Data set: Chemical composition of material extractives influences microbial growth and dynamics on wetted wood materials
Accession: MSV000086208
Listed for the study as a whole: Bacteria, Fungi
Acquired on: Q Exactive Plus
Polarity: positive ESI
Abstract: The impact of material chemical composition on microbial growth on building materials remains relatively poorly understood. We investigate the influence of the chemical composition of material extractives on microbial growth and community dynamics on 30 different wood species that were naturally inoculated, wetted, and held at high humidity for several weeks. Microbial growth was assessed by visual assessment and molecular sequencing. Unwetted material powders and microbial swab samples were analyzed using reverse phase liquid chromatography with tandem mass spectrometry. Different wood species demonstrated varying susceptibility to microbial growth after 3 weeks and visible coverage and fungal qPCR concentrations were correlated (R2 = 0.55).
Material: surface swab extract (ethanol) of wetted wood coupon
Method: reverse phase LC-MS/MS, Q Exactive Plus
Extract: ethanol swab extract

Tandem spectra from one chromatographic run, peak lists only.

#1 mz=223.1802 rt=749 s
182.961(7)
159.944(5)
155.975(5)
150.027(4)
149.023(100)
141.959(8)
138.972(5)
137.964(23)
129.138(48)
113.963(5)
97.969(5)
95.049(39)
73.065(6)
67.054(17)

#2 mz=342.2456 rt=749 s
301.141(42)
269.248(4)
256.208(5)
237.922(4)
236.857(5)
170.131(5)
117.073(18)
95.086(4)
92.063(4)
75.026(100)
58.064(4)
56.032(4)

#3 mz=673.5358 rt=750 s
328.265(8)
304.229(10)
287.223(1)
286.219(23)
117.073(34)
93.036(7)
89.041(2)
76.026(2)
75.026(100)

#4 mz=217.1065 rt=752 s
217.105(100)
173.081(40)
155.070(46)
111.044(25)
101.060(6)
83.049(6)
79.946(4)
68.971(4)

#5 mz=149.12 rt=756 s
129.913(3)
121.028(18)
74.068(4)
73.065(100)
59.049(75)

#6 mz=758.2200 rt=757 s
359.028(18)
355.069(12)
344.975(14)
341.017(36)
299.061(58)
285.010(11)
282.051(14)
281.051(100)
239.094(14)
225.043(23)
221.084(52)
167.055(10)
149.045(78)
73.047(55)

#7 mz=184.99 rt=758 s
169.079(8)
168.102(2)
167.100(100)
143.063(70)
107.051(2)
99.969(6)
75.026(28)
69.045(26)

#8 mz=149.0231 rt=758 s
149.023(100)
121.028(8)
80.027(3)
74.068(3)
73.065(90)
59.049(57)

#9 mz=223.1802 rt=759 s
223.181(6)
182.962(12)
150.027(6)
149.023(100)
141.958(22)
138.972(9)
137.964(33)
129.139(55)
113.964(12)
95.049(50)
73.065(9)
69.975(5)
67.054(23)

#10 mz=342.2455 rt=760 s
314.382(8)
301.140(74)
226.179(7)
211.832(6)
117.073(13)
75.026(100)

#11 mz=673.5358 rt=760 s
483.506(1)
328.265(9)
304.230(8)
286.219(23)
117.073(29)
107.053(1)
93.037(5)
89.042(2)
76.026(2)
75.026(100)

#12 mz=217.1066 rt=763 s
217.105(100)
199.097(9)
173.081(38)
155.070(60)
117.969(9)
111.886(6)
111.044(11)
101.060(7)
94.965(7)
83.049(8)
79.932(7)

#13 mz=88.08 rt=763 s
70.065(100)
52.745(15)

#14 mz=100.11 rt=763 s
100.112(33)
83.085(21)
60.044(5)
59.061(100)
55.054(9)

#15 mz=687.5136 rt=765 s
588.577(6)
579.629(6)
565.423(7)
397.116(6)
286.220(11)
278.728(6)
264.906(5)
226.179(6)
191.056(5)
122.907(5)
117.073(38)
79.959(5)
75.026(100)

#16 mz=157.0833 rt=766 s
157.083(100)
125.090(2)
102.091(3)
75.025(2)
63.962(2)

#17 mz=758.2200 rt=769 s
359.028(21)
355.069(14)
344.975(12)
341.016(34)
299.061(52)
285.009(12)
282.051(12)
281.051(100)
239.095(12)
225.042(24)
221.084(53)
167.055(9)
149.045(81)
73.047(56)

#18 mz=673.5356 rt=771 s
328.266(9)
304.229(11)
286.219(20)
117.073(32)
93.037(6)
89.042(3)
76.025(2)
75.026(100)

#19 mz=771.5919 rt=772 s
605.441(3)
479.489(3)
369.139(3)
361.241(13)
360.238(100)
328.266(9)
286.220(4)
267.823(3)
259.291(3)
208.894(3)
167.056(4)
165.924(3)
149.045(38)
75.026(5)

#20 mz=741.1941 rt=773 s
382.301(7)
381.297(7)
359.026(9)
341.018(20)
326.966(6)
299.062(47)
285.009(8)
281.051(100)
239.094(8)
225.042(8)
221.084(23)
167.055(16)
149.045(91)
73.047(59)

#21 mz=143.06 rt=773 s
143.063(100)
102.768(8)
88.661(9)
75.026(17)
69.045(63)
63.182(7)
61.333(8)

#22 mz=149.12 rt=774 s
121.028(17)
79.981(4)
79.088(4)
77.018(4)
73.065(100)
59.049(55)

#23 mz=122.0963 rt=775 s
122.096(100)
108.561(3)
98.493(3)
87.051(2)
68.800(2)
59.520(2)
52.882(2)
50.106(2)

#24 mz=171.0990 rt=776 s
171.099(100)
89.071(30)
72.044(11)

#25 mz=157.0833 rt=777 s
157.083(100)
155.151(3)
115.964(3)
88.886(3)

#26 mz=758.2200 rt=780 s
359.028(21)
355.069(11)
344.976(11)
341.017(34)
299.061(51)
285.009(11)
282.052(11)
281.051(100)
239.094(11)
225.043(24)
221.084(51)
167.055(9)
149.045(77)
73.047(54)

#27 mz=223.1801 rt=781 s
159.810(9)
149.023(100)
137.964(9)
129.138(41)
95.049(31)
73.065(8)
67.054(13)

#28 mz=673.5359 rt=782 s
539.872(1)
429.393(1)
328.265(11)
304.229(9)
287.219(2)
286.219(21)
117.073(33)
107.052(1)
93.037(8)
89.042(4)
76.025(2)
75.026(100)

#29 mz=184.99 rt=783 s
169.079(8)
168.101(3)
167.100(100)
143.063(75)
117.980(2)
99.969(3)
93.037(1)
75.026(27)
69.045(27)

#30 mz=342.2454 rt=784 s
301.141(33)
144.175(6)
117.073(11)
93.036(8)
80.048(5)
78.977(4)
75.026(100)

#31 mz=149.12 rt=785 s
121.029(18)
116.145(4)
114.889(4)
107.030(4)
90.999(4)
75.891(4)
73.065(100)
64.031(4)
59.049(58)

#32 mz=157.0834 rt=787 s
157.083(100)
144.848(2)
126.116(2)
80.610(2)
57.398(2)
52.089(2)

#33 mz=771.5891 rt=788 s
749.406(3)
723.188(3)
698.783(3)
686.888(3)
630.989(3)
594.118(4)
393.197(3)
361.238(14)
360.238(100)
328.266(15)
286.220(9)
224.779(3)
149.045(43)
75.026(6)

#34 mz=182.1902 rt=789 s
182.190(100)
166.139(4)
113.964(16)
98.984(8)
72.937(3)

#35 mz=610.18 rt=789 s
356.069(6)
355.070(84)
344.975(5)
299.060(24)
286.009(5)
285.010(73)
281.051(52)
268.979(34)
267.000(6)
239.096(11)
221.084(87)
149.045(47)
91.057(5)
73.047(100)

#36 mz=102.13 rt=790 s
102.128(100)
74.096(15)
72.986(3)
59.061(11)
58.065(6)

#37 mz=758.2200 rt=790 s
359.027(21)
355.069(12)
344.975(14)
341.017(35)
299.061(50)
285.009(13)
282.051(11)
281.051(100)
239.094(13)
225.042(24)
221.084(52)
167.055(10)
149.045(79)
73.047(57)

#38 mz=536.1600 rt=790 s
359.030(4)
344.975(7)
326.966(11)
315.980(3)
300.062(5)
299.062(39)
282.052(7)
281.051(100)
258.127(3)
223.064(4)
221.084(12)
154.201(3)
149.045(51)
73.047(18)

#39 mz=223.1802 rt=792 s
223.180(6)
182.962(7)
160.905(5)
149.023(100)
141.995(4)
141.958(6)
137.964(13)
129.138(38)
113.963(9)
95.049(28)
79.926(5)
73.065(5)
69.955(5)
67.054(12)

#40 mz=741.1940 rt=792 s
359.025(10)
344.975(11)
341.017(34)
326.966(7)
300.061(8)
299.062(72)
282.054(8)
281.051(98)
225.042(10)
221.084(32)
149.045(100)
91.057(8)
75.026(8)
73.047(68)

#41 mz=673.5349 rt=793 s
328.266(11)
304.229(10)
286.220(22)
246.920(1)
117.073(30)
93.037(8)
89.041(3)
75.026(100)

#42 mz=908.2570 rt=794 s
359.029(36)
356.070(22)
355.068(41)
342.018(33)
341.017(59)
299.061(25)
285.009(39)
282.051(20)
281.051(49)
225.042(31)
222.085(26)
221.084(100)
149.045(82)
73.047(99)

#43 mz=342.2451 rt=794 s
301.139(65)
117.072(9)
93.036(11)
75.026(100)
61.021(6)
52.943(6)

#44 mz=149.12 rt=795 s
121.028(7)
106.968(5)
73.065(100)
71.036(4)
59.049(49)

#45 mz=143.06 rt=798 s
143.063(100)
105.059(14)
79.978(15)
69.045(34)

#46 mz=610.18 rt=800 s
400.985(7)
356.069(14)
355.069(96)
299.061(32)
286.011(16)
285.009(87)
282.050(6)
281.051(45)
268.978(34)
239.095(15)
221.084(100)
149.045(58)
91.057(5)
73.047(98)

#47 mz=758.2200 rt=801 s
359.028(21)
355.069(12)
344.976(13)
341.017(33)
299.061(49)
285.009(11)
282.051(12)
281.051(100)
239.095(11)
225.043(24)
221.084(49)
167.055(10)
149.045(77)
73.047(54)

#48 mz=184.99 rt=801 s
179.066(3)
170.207(3)
169.080(10)
167.100(100)
143.063(69)
99.969(4)
91.054(2)
86.058(2)
75.026(23)
69.045(21)
64.907(2)
56.963(2)

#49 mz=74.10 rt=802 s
74.096(100)
58.065(12)
51.548(5)

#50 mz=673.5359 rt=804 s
521.639(1)
391.232(1)
328.265(9)
304.230(10)
286.219(20)
239.742(1)
217.850(1)
117.073(30)
111.925(1)
93.037(6)
89.042(2)
84.079(1)
76.026(1)
75.026(100)

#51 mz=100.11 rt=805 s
100.112(21)
83.085(22)
59.061(100)
56.915(4)

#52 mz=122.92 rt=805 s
59.923(100)

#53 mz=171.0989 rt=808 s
171.099(100)
141.828(5)
117.128(5)
113.859(5)
89.071(12)
76.106(5)
72.044(8)
69.051(5)

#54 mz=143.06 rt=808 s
143.063(100)
75.026(27)
69.045(25)
63.989(11)

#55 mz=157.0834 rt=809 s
157.083(100)
129.373(3)
124.207(2)
114.328(2)
112.413(2)
107.504(2)
93.440(2)
80.509(2)
80.002(2)
79.200(2)
79.031(2)
52.572(2)

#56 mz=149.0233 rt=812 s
149.023(100)
121.028(9)
80.002(5)
73.065(78)
59.049(41)

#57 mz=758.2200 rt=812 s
359.027(18)
355.069(12)
344.975(14)
341.017(29)
299.061(49)
285.009(13)
282.051(11)
281.051(100)
239.094(12)
225.043(23)
221.084(48)
167.055(10)
149.045(73)
73.047(51)

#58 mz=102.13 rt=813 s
102.128(100)
79.970(2)
74.096(13)
59.061(22)
58.065(4)

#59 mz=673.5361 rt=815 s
328.265(9)
304.230(8)
287.222(2)
286.219(18)
117.073(25)
95.870(1)
93.036(3)
89.042(2)
83.936(1)
76.025(2)
75.026(100)

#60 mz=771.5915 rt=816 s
580.127(3)
361.240(19)
360.238(100)
349.862(3)
328.265(11)
286.219(7)
280.842(3)
248.039(3)
167.055(10)
151.024(3)
149.045(47)
126.015(3)
83.022(2)
75.026(4)
